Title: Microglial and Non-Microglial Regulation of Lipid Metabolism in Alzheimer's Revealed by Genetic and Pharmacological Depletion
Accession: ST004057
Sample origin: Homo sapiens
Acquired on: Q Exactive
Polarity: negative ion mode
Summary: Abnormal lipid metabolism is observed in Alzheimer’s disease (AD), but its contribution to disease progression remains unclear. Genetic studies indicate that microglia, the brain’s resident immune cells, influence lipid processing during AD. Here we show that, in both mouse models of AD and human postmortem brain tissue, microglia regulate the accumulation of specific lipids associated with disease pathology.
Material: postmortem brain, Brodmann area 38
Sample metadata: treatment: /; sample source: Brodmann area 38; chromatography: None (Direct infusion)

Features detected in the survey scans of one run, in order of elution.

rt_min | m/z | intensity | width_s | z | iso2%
1.73 | 994.934 | 2.8e4 | 10 | - | -
1.73 | 854.490 | 2.7e4 | 9 | - | -
1.73 | 844.598 | 2.7e4 | 5 | - | -
1.73 | 805.600 | 2.7e4 | 4 | - | -
1.73 | 580.859 | 2.5e4 | 6 | - | -
1.73 | 881.492 | 2.5e4 | 8 | - | -
1.73 | 603.246 | 2.5e4 | 5 | - | -
1.73 | 887.602 | 2.4e4 | 3 | - | -
1.73 | 717.465 | 2.4e4 | 4 | - | -
1.73 | 914.630 | 2.4e4 | 4 | - | -
1.73 | 810.937 | 2.3e4 | 9 | - | -
1.73 | 586.309 | 2.3e4 | 4 | - | -
1.73 | 879.494 | 2.3e4 | 3 | - | -
1.73 | 716.471 | 2.2e4 | 4 | - | -
1.74 | 787.848 | 2.7e4 | 5 | - | -
1.74 | 824.569 | 2.7e4 | 4 | - | -
1.74 | 703.398 | 2.5e4 | 5 | - | -
1.74 | 869.546 | 1.9e4 | 6 | - | -
1.74 | 908.529 | 1.7e4 | 3 | - | -
1.74 | 826.480 | 9.2e3 | 4 | - | -
1.74 | 834.488 | 2.8e4 | 7 | - | -
1.74 | 608.314 | 1.9e4 | 6 | - | -
1.76 | 880.507 | 2.0e4 | 7 | - | -
1.77 | 576.783 | 2.2e4 | 7 | - | -
1.81 | 560.330 | 2.9e4 | 3 | - | -
1.81 | 916.844 | 5.6e4 | 10 | - | -
1.81 | 678.397 | 5.5e4 | 3 | - | -
1.81 | 796.506 | 5.5e4 | 6 | - | -
1.81 | 735.289 | 5.3e4 | 6 | - | -
1.81 | 921.645 | 5.1e4 | 23 | - | -
1.81 | 912.560 | 4.3e4 | 7 | - | -
1.81 | 565.534 | 4.1e4 | 7 | - | -
1.81 | 950.524 | 4.0e4 | 9 | - | -
1.81 | 587.497 | 3.5e4 | 4 | - | -
1.81 | 918.534 | 3.1e4 | 7 | - | -
1.81 | 718.459 | 3.1e4 | 8 | - | -
1.81 | 565.514 | 3.0e4 | 10 | - | -
1.81 | 793.551 | 3.0e4 | 12 | - | -
1.81 | 879.492 | 2.9e4 | 7 | - | -
1.81 | 768.540 | 2.3e4 | 5 | - | -
1.81 | 557.305 | 2.3e4 | 4 | - | -
1.81 | 691.314 | 2.1e4 | 5 | - | -
1.81 | 763.544 | 2.0e4 | 4 | - | -
1.81 | 930.626 | 1.9e4 | 4 | - | -
1.83 | 805.551 | 2.4e4 | 5 | - | -
1.83 | 607.467 | 1.7e4 | 5 | - | -
1.84 | 827.513 | 3.0e4 | 5 | - | -
1.84 | 807.567 | 2.8e4 | 9 | - | -
1.84 | 765.303 | 2.1e4 | 5 | - | -
1.84 | 586.226 | 1.9e4 | 4 | - | -
1.85 | 580.358 | 4.3e4 | 18 | - | -
1.85 | 893.529 | 2.7e4 | 17 | - | -
1.85 | 649.402 | 2.7e4 | 7 | - | -
1.85 | 842.926 | 2.2e4 | 9 | - | -
1.86 | 661.540 | 2.8e4 | 7 | - | -
1.87 | 749.473 | 6.5e4 | 6 | - | -
1.87 | 865.571 | 5.9e4 | 4 | - | -
1.87 | 559.055 | 5.5e4 | 8 | - | -
1.87 | 606.875 | 4.7e4 | 10 | - | -
1.87 | 766.563 | 4.2e4 | 7 | - | -
1.87 | 804.548 | 4.1e4 | 17 | - | -
1.87 | 975.525 | 3.4e4 | 5 | - | -
1.87 | 958.784 | 3.1e4 | 13 | - | -
1.87 | 864.495 | 3.0e4 | 11 | - | -
1.87 | 943.796 | 2.7e4 | 5 | - | -
1.87 | 872.528 | 2.7e4 | 4 | - | -
1.87 | 915.579 | 2.6e4 | 6 | - | -
1.87 | 977.779 | 2.6e4 | 10 | - | -
1.87 | 572.476 | 2.4e4 | 11 | - | -
1.87 | 641.344 | 2.3e4 | 6 | - | -
1.87 | 710.944 | 1.9e4 | 5 | - | -
1.88 | 785.546 | 5.4e4 | 5 | - | -
1.88 | 949.520 | 5.1e4 | 7 | - | -
1.88 | 785.509 | 3.5e4 | 8 | - | -
1.88 | 827.556 | 3.0e4 | 4 | - | -
1.88 | 869.546 | 2.6e4 | 4 | - | -
1.88 | 570.335 | 2.5e4 | 4 | - | -
1.88 | 553.182 | 2.4e4 | 4 | - | -
1.88 | 912.479 | 2.3e4 | 3 | - | -
1.88 | 660.382 | 2.3e4 | 5 | - | -
1.88 | 852.495 | 2.3e4 | 6 | - | -
1.88 | 770.945 | 2.3e4 | 5 | - | -
1.88 | 783.493 | 2.2e4 | 6 | - | -
1.88 | 955.556 | 1.8e4 | 4 | - | -
1.88 | 828.453 | 5.3e4 | 5 | - | -
1.88 | 751.521 | 5.1e4 | 9 | - | -
1.88 | 819.511 | 4.7e4 | 10 | - | -
1.88 | 586.346 | 4.3e4 | 15 | - | -
1.88 | 560.330 | 3.8e4 | 5 | - | -
1.88 | 678.458 | 3.6e4 | 4 | - | -
1.88 | 908.632 | 3.2e4 | 5 | - | -
1.88 | 847.525 | 3.0e4 | 9 | - | -
1.88 | 762.514 | 2.8e4 | 6 | - | -
1.88 | 831.530 | 2.5e4 | 9 | - | -
1.88 | 648.382 | 2.4e4 | 5 | - | -
1.88 | 905.509 | 2.4e4 | 4 | - | -
1.88 | 690.392 | 2.1e4 | 4 | - | -
1.89 | 766.509 | 5.4e4 | 7 | - | -
1.90 | 593.868 | 5.4e4 | 7 | - | -
1.90 | 736.434 | 2.7e4 | 9 | - | -
1.92 | 996.555 | 5.0e4 | 10 | - | -
1.92 | 698.965 | 2.4e4 | 5 | - | -
1.92 | 777.520 | 2.3e4 | 9 | - | -
1.92 | 557.304 | 2.3e4 | 6 | - | -
1.93 | 792.547 | 6.5e4 | 6 | - | -
1.93 | 826.510 | 6.3e4 | 4 | - | -
1.93 | 608.279 | 6.1e4 | 9 | - | -
1.93 | 938.824 | 6.0e4 | 3 | - | -
1.93 | 782.490 | 5.4e4 | 9 | - | -
1.93 | 650.061 | 4.4e4 | 8 | - | -
1.93 | 878.490 | 3.8e4 | 8 | - | -
1.93 | 710.368 | 3.8e4 | 14 | - | -
1.93 | 882.503 | 3.6e4 | 4 | - | -
1.93 | 770.499 | 3.5e4 | 10 | - | -
1.93 | 993.535 | 3.0e4 | 10 | - | -
1.93 | 723.450 | 3.0e4 | 4 | - | -
1.93 | 643.549 | 2.9e4 | 9 | - | -
1.93 | 759.511 | 2.7e4 | 11 | - | -
1.93 | 794.943 | 2.7e4 | 9 | - | -
1.93 | 768.539 | 2.4e4 | 8 | - | -
1.93 | 852.527 | 2.3e4 | 5 | - | -
1.93 | 781.513 | 2.2e4 | 3 | - | -
1.93 | 717.464 | 2.1e4 | 4 | - | -
1.94 | 886.599 | 4.9e4 | 4 | - | -
1.94 | 595.381 | 4.6e4 | 14 | - | -
1.94 | 678.398 | 4.1e4 | 7 | - | -
1.94 | 664.342 | 4.1e4 | 14 | - | -
1.94 | 780.524 | 3.9e4 | 3 | - | -
1.94 | 617.365 | 3.3e4 | 9 | - | -
1.94 | 644.834 | 3.3e4 | 20 | - | -
1.94 | 682.584 | 3.2e4 | 14 | - | -
1.94 | 616.356 | 3.2e4 | 4 | - | -
1.94 | 637.994 | 3.0e4 | 9 | - | -
1.94 | 841.569 | 6.3e4 | 13 | - | -
1.94 | 740.507 | 5.3e4 | 3 | - | -
1.94 | 960.927 | 4.9e4 | 17 | - | -
1.94 | 728.506 | 3.8e4 | 7 | - | -
1.94 | 818.575 | 3.3e4 | 18 | - | -
1.94 | 581.868 | 3.3e4 | 4 | - | -
1.94 | 853.838 | 3.0e4 | 7 | - | -
1.94 | 711.361 | 2.7e4 | 10 | - | -
1.94 | 934.656 | 2.5e4 | 6 | - | -
1.94 | 586.309 | 2.5e4 | 10 | - | -
1.94 | 759.494 | 2.5e4 | 8 | - | -
1.94 | 843.509 | 2.1e4 | 5 | - | -
1.94 | 712.434 | 2.0e4 | 4 | - | -
1.94 | 908.529 | 1.9e4 | 10 | - | -
1.97 | 827.450 | 6.2e4 | 6 | - | -
1.97 | 721.331 | 3.9e4 | 7 | - | -
1.97 | 851.555 | 3.0e4 | 8 | - | -
1.97 | 674.397 | 2.9e4 | 8 | - | -
1.98 | 600.489 | 5.2e4 | 6 | - | -
1.98 | 634.331 | 5.0e4 | 2 | - | -
1.98 | 803.535 | 4.7e4 | 6 | - | -
1.98 | 696.474 | 3.9e4 | 15 | - | -
1.98 | 759.530 | 3.6e4 | 10 | - | -
1.98 | 793.551 | 3.3e4 | 11 | - | -
1.98 | 595.883 | 3.3e4 | 6 | - | -
1.98 | 934.934 | 3.1e4 | 6 | - | -
1.98 | 678.459 | 3.1e4 | 4 | - | -
1.98 | 849.505 | 3.0e4 | 7 | - | -
1.98 | 886.499 | 2.8e4 | 6 | - | -
1.98 | 854.491 | 2.8e4 | 9 | - | -
1.98 | 694.950 | 2.2e4 | 5 | - | -
1.98 | 700.494 | 1.8e4 | 2 | - | -
1.99 | 752.508 | 2.6e4 | 5 | - | -
1.99 | 650.061 | 2.4e4 | 3 | - | -
1.99 | 582.374 | 2.1e4 | 8 | - | -
2.01 | 885.496 | 2.7e4 | 8 | - | -
2.01 | 630.372 | 4.9e4 | 13 | - | -
2.01 | 698.464 | 3.8e4 | 5 | - | -
2.01 | 607.467 | 2.6e4 | 8 | - | -
2.01 | 701.487 | 2.6e4 | 5 | - | -
2.02 | 760.941 | 6.5e4 | 5 | - | -
2.02 | 911.556 | 6.5e4 | 7 | - | -
2.02 | 870.938 | 4.5e4 | 16 | - | -
2.02 | 565.514 | 3.2e4 | 11 | - | -
2.02 | 822.572 | 3.0e4 | 12 | - | -
2.02 | 592.860 | 2.8e4 | 4 | - | -
2.02 | 604.860 | 2.7e4 | 4 | - | -
2.02 | 643.428 | 2.7e4 | 24 | - | -
2.03 | 714.996 | 5.1e4 | 11 | - | -
2.03 | 581.509 | 4.0e4 | 18 | - | -
2.03 | 575.164 | 3.6e4 | 4 | - | -
2.03 | 581.867 | 3.6e4 | 3 | - | -
2.03 | 742.381 | 3.5e4 | 7 | - | -
2.03 | 576.783 | 2.8e4 | 13 | - | -
2.03 | 914.631 | 2.7e4 | 5 | - | -
2.03 | 762.513 | 2.3e4 | 4 | - | -
2.03 | 580.860 | 2.0e4 | 5 | - | -
2.05 | 834.559 | 5.6e4 | 7 | - | -
2.05 | 888.473 | 2.8e4 | 4 | - | -
2.06 | 691.314 | 2.8e4 | 7 | - | -
2.06 | 580.320 | 2.1e4 | 5 | - | -
2.07 | 560.243 | 4.4e4 | 6 | - | -
2.10 | 806.563 | 6.9e4 | 5 | 1 | 75
2.10 | 734.965 | 6.8e4 | 5 | - | -
2.10 | 914.576 | 6.6e4 | 8 | - | -
2.10 | 844.555 | 6.5e4 | 5 | - | -
2.10 | 752.004 | 6.2e4 | 4 | - | -
